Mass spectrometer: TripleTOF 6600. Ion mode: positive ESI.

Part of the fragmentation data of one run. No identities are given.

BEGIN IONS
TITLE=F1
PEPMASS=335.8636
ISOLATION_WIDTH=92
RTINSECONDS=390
281.048 100
282.049 27
283.045 22
297.079 80
298.078 20
299.068 26
300.068 6
301.139 33
308.088 14
313.901 10
325.201 13
355.064 10
371.096 9
371.314 8
END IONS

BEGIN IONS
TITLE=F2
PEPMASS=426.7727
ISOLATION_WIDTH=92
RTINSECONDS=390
173.125 32
233.161 48
261.154 27
402.703 24
410.939 23
411.188 30
429.267 29
429.575 100
429.912 70
430.248 44
434.907 20
513.781 95
514.284 50
521.780 19
END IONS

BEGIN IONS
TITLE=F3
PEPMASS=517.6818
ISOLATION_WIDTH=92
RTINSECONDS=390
173.125 40
426.720 19
497.256 18
534.935 87
535.268 100
535.600 56
535.938 20
610.278 55
611.270 53
694.347 28
701.836 20
702.335 25
880.426 45
881.431 23
END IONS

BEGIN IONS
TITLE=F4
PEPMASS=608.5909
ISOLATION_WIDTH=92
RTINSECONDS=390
187.140 89
215.136 32
513.783 16
555.037 47
555.285 60
555.531 28
555.800 15
643.857 39
644.356 25
739.708 89
740.044 100
740.378 67
740.718 32
820.452 29
END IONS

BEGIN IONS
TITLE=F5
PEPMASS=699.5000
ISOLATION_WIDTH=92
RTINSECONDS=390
227.100 48
245.182 24
340.183 24
471.277 48
672.754 35
673.256 25
756.799 100
757.302 68
757.805 41
758.305 18
869.852 69
870.352 58
870.851 37
990.372 29
END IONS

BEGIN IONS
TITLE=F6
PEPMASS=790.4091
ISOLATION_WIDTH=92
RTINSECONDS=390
129.099 7
694.344 8
801.894 79
802.394 100
802.895 51
803.394 20
803.889 7
804.396 6
811.432 9
813.387 7
813.882 6
820.868 6
821.368 6
993.513 6
END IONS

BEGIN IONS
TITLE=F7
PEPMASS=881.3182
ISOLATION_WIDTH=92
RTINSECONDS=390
657.153 55
708.408 59
717.160 50
756.688 50
839.428 56
839.830 85
840.340 100
843.337 51
844.346 54
853.430 51
855.775 67
869.840 76
880.442 73
927.387 53
END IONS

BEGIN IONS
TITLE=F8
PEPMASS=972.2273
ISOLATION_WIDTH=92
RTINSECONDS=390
227.099 21
471.278 49
639.369 15
990.371 36
991.372 19
991.938 100
992.440 91
992.939 66
993.438 25
993.492 37
994.505 20
1003.431 20
1003.932 17
1017.548 26
END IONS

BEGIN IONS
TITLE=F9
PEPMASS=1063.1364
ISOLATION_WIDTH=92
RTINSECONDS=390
786.321 67
830.346 69
866.695 73
906.803 68
946.367 67
973.879 66
989.841 98
992.442 83
994.365 73
1021.378 74
1021.915 100
1022.357 72
1022.406 72
1025.436 79
END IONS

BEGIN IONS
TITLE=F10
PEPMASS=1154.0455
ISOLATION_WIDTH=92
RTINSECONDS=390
886.757 69
920.838 88
934.215 99
935.782 92
955.594 100
965.518 72
984.616 73
997.140 80
1018.316 66
1018.547 66
1021.317 70
1022.289 70
1030.385 82
1032.348 74
END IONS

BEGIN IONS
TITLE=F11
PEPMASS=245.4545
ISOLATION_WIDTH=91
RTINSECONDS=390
141.957 18
149.022 57
182.959 46
205.084 34
207.030 48
208.941 19
214.915 19
217.105 36
223.062 100
223.985 38
230.888 18
267.058 32
279.154 47
281.049 45
END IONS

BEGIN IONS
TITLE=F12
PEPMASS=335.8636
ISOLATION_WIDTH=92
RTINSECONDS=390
258.861 6
281.048 100
282.049 28
283.046 16
297.080 83
298.078 21
299.064 24
301.140 32
308.086 16
313.902 9
325.199 13
355.065 8
371.099 11
371.311 7
END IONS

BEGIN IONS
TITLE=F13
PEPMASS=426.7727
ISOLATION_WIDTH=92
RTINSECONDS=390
173.126 23
233.161 37
261.156 23
402.705 18
404.969 18
429.267 55
429.575 100
429.912 64
430.251 45
434.906 19
465.283 23
513.783 60
514.287 39
521.781 16
END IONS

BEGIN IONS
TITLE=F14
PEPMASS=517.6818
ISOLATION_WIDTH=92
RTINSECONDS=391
173.126 28
497.258 17
505.960 46
506.211 38
506.464 25
534.935 66
535.268 100
535.603 55
535.932 25
610.280 32
611.267 50
694.347 20
702.335 21
880.428 36
END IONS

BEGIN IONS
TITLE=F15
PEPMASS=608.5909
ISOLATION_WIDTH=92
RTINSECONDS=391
187.142 74
215.136 31
555.039 51
555.292 49
555.542 39
555.794 13
643.859 27
644.360 21
739.715 88
740.048 100
740.381 74
740.722 39
745.393 14
820.453 24
END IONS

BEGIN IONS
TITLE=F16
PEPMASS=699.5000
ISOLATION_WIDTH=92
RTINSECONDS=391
227.100 45
245.183 22
340.183 21
471.278 47
672.757 36
673.257 22
756.804 100
757.305 66
757.807 36
869.850 69
870.354 55
870.856 32
926.393 20
990.372 26
END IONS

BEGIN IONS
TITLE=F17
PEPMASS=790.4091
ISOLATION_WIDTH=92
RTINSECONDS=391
801.894 65
802.397 100
802.895 69
803.398 25
803.902 11
804.398 15
811.097 20
811.434 19
811.758 16
812.092 9
818.409 9
821.371 11
993.513 12
1109.564 9
END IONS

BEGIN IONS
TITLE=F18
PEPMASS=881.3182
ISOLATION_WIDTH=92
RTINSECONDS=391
227.101 49
706.196 50
814.144 50
840.844 61
869.852 61
870.351 70
870.837 65
871.375 61
880.428 67
926.384 100
926.881 70
927.401 48
929.567 97
990.388 66
END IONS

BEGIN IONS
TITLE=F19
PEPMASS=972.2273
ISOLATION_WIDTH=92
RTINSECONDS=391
227.100 16
471.279 33
639.367 14
990.374 31
991.380 16
991.941 100
992.444 99
992.954 59
993.441 20
993.491 43
994.503 20
1002.939 18
1003.437 20
1010.916 15
END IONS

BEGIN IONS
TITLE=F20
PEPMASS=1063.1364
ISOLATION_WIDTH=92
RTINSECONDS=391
471.274 74
954.841 69
981.872 69
993.501 70
996.843 63
1000.391 100
1008.379 73
1021.889 71
1022.397 95
1025.417 60
1029.891 85
1041.379 60
1047.414 73
1053.418 62
END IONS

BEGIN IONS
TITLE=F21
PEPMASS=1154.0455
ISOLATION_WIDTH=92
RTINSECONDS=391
929.468 58
950.845 57
966.255 55
971.284 64
973.229 61
996.765 60
1001.293 65
1005.899 56
1017.322 58
1024.309 100
1029.784 59
1031.786 92
1033.529 83
1038.804 57
END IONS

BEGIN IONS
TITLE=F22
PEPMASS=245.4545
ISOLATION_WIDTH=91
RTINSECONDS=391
141.954 28
149.020 62
182.958 46
205.083 31
207.029 35
217.103 39
223.062 100
223.987 55
224.126 23
225.048 24
239.087 32
267.062 47
279.156 55
281.047 37
END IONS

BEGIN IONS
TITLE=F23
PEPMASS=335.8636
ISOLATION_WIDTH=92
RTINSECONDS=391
281.048 100
282.049 24
283.044 14
297.080 65
298.078 16
299.065 29
300.064 7
300.869 7
301.138 33
308.086 12
313.902 10
325.199 10
355.068 9
371.101 10
END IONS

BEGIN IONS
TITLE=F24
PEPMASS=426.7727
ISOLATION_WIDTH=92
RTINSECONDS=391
233.163 42
261.157 21
404.968 39
405.170 42
405.366 17
429.267 63
429.576 100
429.908 65
430.257 38
465.284 52
465.784 18
513.785 78
514.284 38
521.779 16
END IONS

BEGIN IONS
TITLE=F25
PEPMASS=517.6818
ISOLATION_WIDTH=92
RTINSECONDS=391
173.126 21
502.469 19
505.962 100
506.210 79
506.460 51
506.712 26
509.955 19
510.204 21
534.934 33
535.264 70
535.601 47
610.283 21
611.266 43
880.427 27
END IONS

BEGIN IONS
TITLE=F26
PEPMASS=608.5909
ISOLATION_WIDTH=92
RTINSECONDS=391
187.142 64
215.137 31
555.038 44
555.286 60
555.537 34
555.784 13
608.825 11
643.861 28
644.364 16
739.716 78
740.055 100
740.387 57
740.720 24
820.457 23
END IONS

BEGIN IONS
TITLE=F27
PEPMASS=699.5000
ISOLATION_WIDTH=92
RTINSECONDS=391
227.101 46
245.184 20
340.183 22
471.279 45
672.758 37
673.262 24
756.804 100
757.307 61
757.807 34
869.853 70
870.356 52
870.854 34
926.396 20
990.372 27
END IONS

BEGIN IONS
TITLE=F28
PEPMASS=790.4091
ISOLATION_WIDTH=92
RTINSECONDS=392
187.142 12
750.290 19
750.796 12
756.799 17
801.896 46
802.395 100
802.893 67
803.393 27
803.894 14
811.093 34
811.432 43
811.758 31
812.103 14
993.510 13
END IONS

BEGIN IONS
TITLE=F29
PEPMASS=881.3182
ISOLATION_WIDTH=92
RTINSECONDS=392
227.102 48
749.314 41
756.812 48
869.854 80
870.354 78
870.847 64
898.410 43
901.395 78
926.398 100
926.894 85
927.398 62
929.556 82
990.360 40
992.446 41
END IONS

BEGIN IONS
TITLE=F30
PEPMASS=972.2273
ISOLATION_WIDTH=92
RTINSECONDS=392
227.099 15
471.279 33
639.370 12
990.376 30
991.377 12
991.939 98
992.444 100
992.940 54
993.476 59
994.508 19
1002.932 15
1003.424 14
1010.921 15
1011.416 16
END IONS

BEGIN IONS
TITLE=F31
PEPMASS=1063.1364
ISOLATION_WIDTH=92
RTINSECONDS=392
996.867 50
999.880 66
1000.384 86
1000.858 61
1011.386 55
1021.895 94
1022.407 100
1022.897 86
1023.397 52
1025.406 60
1029.884 55
1030.397 69
1032.889 52
1037.876 52
END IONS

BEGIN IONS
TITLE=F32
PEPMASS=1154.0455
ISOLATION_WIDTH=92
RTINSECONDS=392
920.254 58
973.311 61
993.306 58
997.329 62
999.456 64
1003.786 67
1011.393 60
1019.794 72
1028.307 57
1035.440 74
1038.358 100
1042.345 59
1058.299 69
1065.508 71
END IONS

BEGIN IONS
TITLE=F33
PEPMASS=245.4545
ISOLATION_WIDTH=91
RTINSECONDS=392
141.956 24
149.020 41
154.999 21
182.960 58
205.083 36
207.030 37
208.943 26
214.914 24
217.104 45
223.061 100
223.987 41
267.061 44
279.155 38
281.048 51
END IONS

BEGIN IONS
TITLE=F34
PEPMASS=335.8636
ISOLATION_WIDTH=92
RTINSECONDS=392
258.861 7
281.048 100
282.049 28
283.046 18
297.080 72
298.080 19
299.066 27
301.137 30
308.084 13
313.903 8
325.201 8
355.062 9
371.098 10
380.703 9
END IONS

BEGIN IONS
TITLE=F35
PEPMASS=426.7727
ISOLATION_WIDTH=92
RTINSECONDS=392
120.078 23
233.161 46
404.966 24
405.168 44
426.619 23
426.822 35
429.270 40
429.575 100
429.916 64
430.250 38
447.573 31
465.284 48
513.784 84
514.282 47
END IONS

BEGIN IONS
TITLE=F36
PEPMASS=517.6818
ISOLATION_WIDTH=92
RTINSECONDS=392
132.100 19
441.796 20
502.466 22
502.718 16
505.960 100
506.212 78
506.462 54
506.711 26
509.950 18
510.202 19
510.457 16
535.265 37
535.597 25
611.265 23
END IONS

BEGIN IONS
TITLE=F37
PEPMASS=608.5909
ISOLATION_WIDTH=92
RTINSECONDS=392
187.141 70
215.136 32
513.777 12
555.037 55
555.283 59
555.534 28
608.819 17
643.862 21
644.357 15
739.712 100
740.054 79
740.388 63
740.718 29
820.453 14
END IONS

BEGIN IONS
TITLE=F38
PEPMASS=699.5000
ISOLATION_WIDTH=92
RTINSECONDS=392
227.100 42
245.184 20
340.183 21
471.279 45
672.757 35
673.258 22
756.804 100
757.305 64
757.805 34
869.853 74
870.354 55
870.853 34
926.392 22
990.370 24
END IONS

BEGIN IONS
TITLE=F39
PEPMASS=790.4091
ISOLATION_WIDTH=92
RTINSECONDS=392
136.074 30
187.143 29
750.286 90
750.787 68
751.288 28
756.806 44
757.298 40
760.393 33
801.901 31
802.387 100
802.891 75
811.094 63
811.422 79
811.766 68
END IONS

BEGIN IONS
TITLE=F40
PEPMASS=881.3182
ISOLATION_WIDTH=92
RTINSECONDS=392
523.230 36
557.248 35
869.864 46
870.350 57
870.852 53
880.405 33
898.407 32
901.390 100
926.391 100
926.903 90
927.389 33
929.580 34
990.363 68
991.381 46
END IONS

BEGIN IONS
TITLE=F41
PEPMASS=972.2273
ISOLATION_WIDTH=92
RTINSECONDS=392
227.100 15
471.278 34
990.378 32
991.378 12
991.945 100
992.448 97
992.942 63
993.478 63
994.503 23
1002.933 18
1003.435 21
1003.931 15
1010.918 17
1011.417 16
END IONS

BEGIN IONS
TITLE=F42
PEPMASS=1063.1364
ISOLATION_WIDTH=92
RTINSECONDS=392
988.865 85
990.368 65
999.891 77
1000.402 74
1000.873 69
1017.543 71
1021.898 100
1022.412 60
1022.898 60
1029.890 92
1030.393 75
1030.878 60
1031.444 64
1038.374 80
END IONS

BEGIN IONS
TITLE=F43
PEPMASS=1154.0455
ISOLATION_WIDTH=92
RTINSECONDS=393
985.319 67
1010.220 81
1012.366 73
1016.278 64
1017.553 85
1021.864 69
1024.223 73
1026.770 82
1068.802 66
1069.427 83
1099.468 100
1134.479 65
1187.568 72
1198.568 84
END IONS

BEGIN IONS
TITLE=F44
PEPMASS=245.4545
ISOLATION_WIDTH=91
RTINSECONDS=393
137.961 21
141.956 28
149.020 52
155.001 20
182.958 52
205.082 44
207.029 37
208.943 23
217.105 40
223.061 100
223.988 44
267.062 49
279.156 48
281.050 43
END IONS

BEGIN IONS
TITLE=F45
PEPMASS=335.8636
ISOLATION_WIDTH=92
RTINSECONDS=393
281.049 100
282.049 22
283.045 14
297.080 77
298.077 28
299.067 26
301.138 30
308.087 15
313.902 11
325.201 14
355.064 10
371.095 17
380.702 34
382.697 9
END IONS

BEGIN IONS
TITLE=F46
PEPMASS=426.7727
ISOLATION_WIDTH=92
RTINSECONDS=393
120.078 25
159.090 22
233.162 41
405.173 26
426.625 39
426.825 50
429.577 100
429.909 66
430.244 37
447.568 30
447.906 23
465.284 27
513.787 79
514.286 45
END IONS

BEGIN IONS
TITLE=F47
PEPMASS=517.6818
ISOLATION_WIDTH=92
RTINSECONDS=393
132.099 25
136.073 31
173.126 21
182.078 20
441.797 27
500.529 22
502.464 19
504.275 38
505.959 100
506.215 96
506.465 65
506.713 26
510.206 19
535.264 25
END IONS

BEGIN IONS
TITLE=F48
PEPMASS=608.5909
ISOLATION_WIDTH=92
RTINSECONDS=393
187.141 66
215.135 27
555.036 32
555.054 12
555.287 51
555.541 38
643.857 22
644.361 23
739.716 100
740.045 60
740.071 27
740.380 66
740.715 23
820.459 22
END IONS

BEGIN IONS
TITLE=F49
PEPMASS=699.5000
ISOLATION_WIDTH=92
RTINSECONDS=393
227.101 42
245.183 20
340.184 21
471.279 45
672.759 33
673.263 23
756.806 100
757.305 67
757.805 38
869.852 74
870.355 56
870.855 32
926.396 20
990.372 23
END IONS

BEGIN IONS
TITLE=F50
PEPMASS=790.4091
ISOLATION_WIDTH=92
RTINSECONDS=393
136.073 36
187.142 34
750.287 100
750.783 50
751.288 25
756.791 25
758.290 23
760.407 35
769.268 22
802.395 31
811.100 48
811.417 24
811.440 57
811.758 53
END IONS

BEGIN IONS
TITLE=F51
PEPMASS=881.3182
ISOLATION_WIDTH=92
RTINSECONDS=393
227.101 34
758.227 37
763.651 34
842.364 38
869.856 100
870.345 67
870.860 41
877.451 34
898.422 38
899.396 49
901.397 98
927.409 51
990.376 39
993.499 36
END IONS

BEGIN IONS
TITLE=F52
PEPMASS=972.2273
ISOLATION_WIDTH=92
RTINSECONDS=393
227.099 18
471.278 43
990.374 39
991.379 16
991.939 94
992.439 100
992.938 71
993.437 19
993.483 58
994.508 21
1002.930 21
1010.913 15
1011.411 16
1017.555 19
END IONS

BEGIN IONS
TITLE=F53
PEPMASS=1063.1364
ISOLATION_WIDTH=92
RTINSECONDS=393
993.492 52
997.857 68
1000.389 82
1000.884 62
1010.875 73
1013.348 55
1017.531 58
1019.835 66
1021.889 100
1027.390 54
1029.886 80
1030.403 74
1033.526 53
1053.409 66
END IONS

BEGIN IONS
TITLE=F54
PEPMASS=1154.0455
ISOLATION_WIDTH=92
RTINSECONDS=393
539.239 51
904.288 75
912.583 62
935.308 48
1012.255 70
1013.331 57
1013.497 63
1053.463 58
1056.303 67
1057.802 56
1071.448 47
1099.465 52
1117.469 100
1187.643 83
END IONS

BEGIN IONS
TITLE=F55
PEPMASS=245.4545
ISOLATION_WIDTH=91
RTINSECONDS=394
141.955 28
149.021 41
182.959 60
201.006 22
205.083 45
207.033 39
217.105 47
223.060 100
223.985 32
224.064 25
239.087 35
267.060 44
279.156 84
281.048 46
END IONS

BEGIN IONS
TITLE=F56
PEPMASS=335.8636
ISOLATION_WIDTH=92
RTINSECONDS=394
258.862 10
281.047 100
282.049 28
283.047 18
297.080 75
298.080 21
299.070 27
301.139 33
308.084 11
313.902 10
325.201 11
371.098 9
380.702 20
381.201 11
END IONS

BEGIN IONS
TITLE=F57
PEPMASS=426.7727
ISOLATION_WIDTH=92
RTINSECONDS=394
120.079 23
159.090 20
233.162 44
261.157 25
426.620 24
426.820 28
429.579 100
429.910 80
430.245 30
447.567 18
471.212 23
513.781 95
514.284 44
521.782 18
END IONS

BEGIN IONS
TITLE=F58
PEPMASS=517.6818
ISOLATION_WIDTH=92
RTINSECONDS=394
136.073 43
173.126 31
182.079 27
201.121 28
441.799 55
445.792 34
500.524 31
500.858 26
504.248 69
505.963 100
506.208 92
506.458 34
506.708 25
533.027 23
END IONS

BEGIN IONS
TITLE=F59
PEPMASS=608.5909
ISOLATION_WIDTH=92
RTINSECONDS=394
187.141 78
215.136 31
513.781 12
555.034 45
555.284 66
555.540 38
555.785 15
643.865 25
644.361 14
739.711 85
740.050 100
740.384 67
740.721 34
820.453 27
END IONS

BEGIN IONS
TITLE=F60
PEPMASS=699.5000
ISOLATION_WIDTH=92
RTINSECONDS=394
136.073 24
227.100 50
245.184 22
340.184 23
471.278 49
672.757 38
673.260 24
756.804 100
757.305 66
757.802 40
869.852 71
870.351 57
870.852 30
990.372 24
END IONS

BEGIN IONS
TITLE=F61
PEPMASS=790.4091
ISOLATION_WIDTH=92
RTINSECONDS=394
136.074 43
187.141 33
345.142 21
750.284 100
750.785 76
760.397 39
793.390 28
793.894 22
811.096 72
811.428 85
811.764 64
816.753 20
820.460 27
1109.565 24
END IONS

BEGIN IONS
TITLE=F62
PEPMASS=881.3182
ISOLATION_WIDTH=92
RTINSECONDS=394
727.517 38
749.196 40
750.149 44
770.235 39
784.157 42
860.870 39
863.326 37
869.860 39
870.352 42
870.851 39
899.394 52
901.386 100
902.397 61
926.382 51
END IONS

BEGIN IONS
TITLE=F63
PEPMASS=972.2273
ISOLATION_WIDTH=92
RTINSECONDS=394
227.100 17
471.280 48
639.371 18
990.372 41
991.938 86
992.456 100
992.939 68
993.450 28
993.495 51
994.508 19
1002.928 20
1010.926 19
1011.419 18
1017.548 30
END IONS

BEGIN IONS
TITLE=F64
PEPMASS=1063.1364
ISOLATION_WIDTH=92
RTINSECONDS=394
852.085 59
896.541 61
940.626 58
992.386 69
1000.403 60
1003.423 71
1013.390 56
1013.940 56
1018.891 70
1022.422 100
1031.438 65
1041.876 70
1043.890 66
1050.485 71
END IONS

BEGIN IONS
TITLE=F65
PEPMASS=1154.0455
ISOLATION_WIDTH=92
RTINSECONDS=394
512.228 45
899.555 45
913.324 56
916.446 46
951.429 57
951.505 46
953.411 46
966.914 78
974.533 63
991.811 100
1014.336 53
1099.495 50
1191.625 52
1198.561 46
END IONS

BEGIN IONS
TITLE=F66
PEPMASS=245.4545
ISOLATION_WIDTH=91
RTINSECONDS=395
141.957 21
149.021 49
182.959 45
205.085 41
207.030 32
208.939 23
217.104 34
223.062 100
223.987 41
239.085 21
254.621 22
267.061 41
279.154 51
281.049 41
END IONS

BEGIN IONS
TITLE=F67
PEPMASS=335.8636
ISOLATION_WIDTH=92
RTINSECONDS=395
281.049 100
282.049 29
283.045 19
297.080 72
298.080 18
299.070 27
301.140 34
302.145 7
308.085 13
313.901 10
325.199 7
371.096 11
380.699 16
382.699 10
END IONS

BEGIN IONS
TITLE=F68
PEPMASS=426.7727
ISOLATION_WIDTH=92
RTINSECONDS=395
120.078 20
159.089 12
233.162 36
261.156 23
300.158 10
426.829 18
429.575 98
429.906 63
430.243 24
439.257 13
513.785 100
514.286 41
514.785 16
521.779 19
END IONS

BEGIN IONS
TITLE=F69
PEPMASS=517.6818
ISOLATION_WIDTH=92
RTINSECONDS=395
136.073 33
173.125 36
201.122 25
300.152 34
441.800 78
442.800 35
445.792 43
504.245 100
505.239 22
505.961 44
506.209 63
518.778 33
529.259 27
611.260 25
END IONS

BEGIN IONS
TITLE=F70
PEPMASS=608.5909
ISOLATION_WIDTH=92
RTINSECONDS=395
187.142 69
215.137 31
555.036 51
555.288 56
555.536 37
643.855 19
644.359 18
739.712 95
740.046 100
740.379 60
740.719 34
820.453 42
821.455 19
919.524 13
END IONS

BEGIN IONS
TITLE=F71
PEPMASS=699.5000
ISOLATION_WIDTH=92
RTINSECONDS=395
136.073 33
227.100 58
245.183 25
340.184 27
471.277 57
672.761 36
673.262 24
756.801 100
757.299 74
757.807 41
869.849 76
870.355 51
870.854 42
990.376 30
END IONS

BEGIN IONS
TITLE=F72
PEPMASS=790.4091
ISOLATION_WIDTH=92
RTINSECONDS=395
136.073 36
187.142 26
201.122 23
750.290 55
756.793 24
760.396 33
793.872 34
802.399 26
802.887 24
811.091 70
811.420 100
811.751 85
812.097 39
1109.572 29
END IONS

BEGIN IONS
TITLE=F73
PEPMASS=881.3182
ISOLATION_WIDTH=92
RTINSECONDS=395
480.288 38
711.296 42
735.147 45
741.725 39
746.652 45
784.396 40
899.363 46
901.384 100
901.426 43
902.395 75
902.431 44
903.387 59
948.372 61
1148.499 41
END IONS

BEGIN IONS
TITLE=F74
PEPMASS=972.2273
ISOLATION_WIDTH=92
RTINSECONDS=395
471.275 45
639.365 25
990.376 56
991.955 100
992.442 74
992.928 32
992.962 34
993.435 25
993.497 51
994.506 34
995.529 23
1003.438 36
1011.408 32
1017.568 22
END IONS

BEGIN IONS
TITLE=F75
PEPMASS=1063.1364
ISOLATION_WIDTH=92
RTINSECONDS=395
866.334 21
1014.382 19
1021.905 28
1022.411 19
1029.491 18
1031.465 18
1036.504 21
1036.558 100
1036.610 21
1037.544 26
1038.419 18
1038.568 24
1047.417 27
1058.541 25
END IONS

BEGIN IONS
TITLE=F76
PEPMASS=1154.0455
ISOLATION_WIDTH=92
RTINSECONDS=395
866.303 68
874.309 83
908.453 100
916.585 70
917.451 62
951.099 63
954.472 63
958.374 63
981.467 72
990.599 72
1006.456 73
1029.286 66
1043.319 66
1161.639 87
END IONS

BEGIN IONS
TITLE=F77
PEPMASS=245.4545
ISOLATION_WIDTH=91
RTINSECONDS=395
141.955 34
149.022 66
182.958 56
205.083 45
207.029 48
208.943 26
217.103 49
223.061 100
223.987 45
239.088 31
254.623 32
267.060 46
279.156 56
281.049 55
END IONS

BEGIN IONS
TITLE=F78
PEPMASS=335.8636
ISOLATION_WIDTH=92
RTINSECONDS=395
281.048 100
282.050 27
283.044 16
297.080 75
298.080 21
299.056 11
299.076 11
300.875 9
301.140 32
308.086 15
313.900 10
325.194 12
355.068 11
371.099 14
END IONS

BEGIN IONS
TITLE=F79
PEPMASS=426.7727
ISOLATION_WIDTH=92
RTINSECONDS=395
120.078 20
233.163 43
261.157 30
429.577 100
429.910 62
430.246 27
434.918 9
439.256 9
441.801 10
513.781 94
514.283 45
514.787 15
521.773 9
521.796 9
END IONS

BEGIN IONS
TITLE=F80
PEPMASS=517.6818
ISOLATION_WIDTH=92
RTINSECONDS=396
173.126 10
199.177 16
272.170 11
441.800 27
442.800 11
445.792 19
504.245 25
518.780 100
519.282 57
519.787 17
535.267 10
611.263 10
810.385 53
811.387 26
END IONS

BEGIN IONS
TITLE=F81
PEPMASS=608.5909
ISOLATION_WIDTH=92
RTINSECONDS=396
187.142 79
215.138 29
555.031 20
555.289 50
555.539 29
643.869 16
739.720 63
740.044 100
740.381 54
740.713 26
812.325 15
820.456 54
821.459 23
868.864 15
END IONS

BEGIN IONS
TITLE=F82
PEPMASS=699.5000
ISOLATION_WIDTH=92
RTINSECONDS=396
136.074 28
227.100 60
245.184 27
340.188 28
345.141 27
471.277 69
672.757 24
673.258 25
756.804 100
757.303 74
757.809 37
869.851 55
870.362 56
870.857 32
END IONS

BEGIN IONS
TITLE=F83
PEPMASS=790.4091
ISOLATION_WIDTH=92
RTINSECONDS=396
129.099 29
187.143 45
802.385 36
802.899 46
810.379 44
811.096 72
811.421 100
811.762 59
812.096 33
831.398 48
831.904 37
923.401 31
1109.075 29
1109.572 37
END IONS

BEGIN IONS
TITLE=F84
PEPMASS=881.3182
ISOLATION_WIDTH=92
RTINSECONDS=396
664.753 55
702.296 61
710.599 57
742.500 50
752.604 57
760.680 51
799.459 58
877.484 50
890.455 100
891.443 50
891.989 50
898.468 73
901.382 87
923.468 93
END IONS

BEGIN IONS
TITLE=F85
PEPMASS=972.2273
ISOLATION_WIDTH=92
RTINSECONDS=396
471.274 83
748.744 66
750.742 49
791.534 66
804.347 49
810.332 71
934.444 70
950.463 59
991.958 62
992.443 100
993.483 88
1003.445 69
1010.909 77
1017.544 87
END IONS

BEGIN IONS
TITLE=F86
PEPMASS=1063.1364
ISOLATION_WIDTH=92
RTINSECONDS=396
848.948 8
856.573 7
879.828 7
900.377 7
987.821 8
1032.499 7
1036.461 8
1036.551 100
1037.551 51
1037.625 10
1038.550 27
1039.560 11
1058.532 10
1059.541 17
END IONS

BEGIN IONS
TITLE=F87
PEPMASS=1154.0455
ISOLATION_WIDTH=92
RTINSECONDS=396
842.714 55
881.406 46
893.508 89
935.340 50
939.218 62
946.216 48
950.458 77
971.593 44
995.202 44
1013.743 65
1019.436 100
1025.451 65
1080.365 51
1162.640 59
END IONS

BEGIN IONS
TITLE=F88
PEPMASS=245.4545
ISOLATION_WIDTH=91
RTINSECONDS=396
141.956 26
149.020 47
182.959 52
205.085 32
207.030 40
214.916 32
217.105 35
223.062 100
223.988 38
239.087 31
261.097 30
267.061 40
279.156 55
281.048 46
END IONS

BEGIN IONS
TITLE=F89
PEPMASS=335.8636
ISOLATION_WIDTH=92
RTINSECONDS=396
272.167 14
281.048 100
282.047 30
283.048 19
297.080 75
298.079 20
299.067 26
301.138 29
308.087 15
325.200 10
346.189 11
355.064 9
358.837 33
359.175 19
END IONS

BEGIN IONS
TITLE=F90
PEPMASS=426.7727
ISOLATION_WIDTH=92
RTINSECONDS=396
120.079 25
201.120 98
233.163 47
261.157 25
420.182 86
420.515 35
429.574 99
429.913 73
430.245 23
513.783 100
514.288 46
515.708 37
516.210 21
521.779 21
END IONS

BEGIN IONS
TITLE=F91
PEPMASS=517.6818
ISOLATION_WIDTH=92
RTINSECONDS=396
199.178 15
227.174 9
435.232 9
441.799 10
516.339 32
517.340 9
518.783 100
519.283 60
519.782 19
582.302 9
696.342 11
810.386 53
811.387 27
812.387 9
END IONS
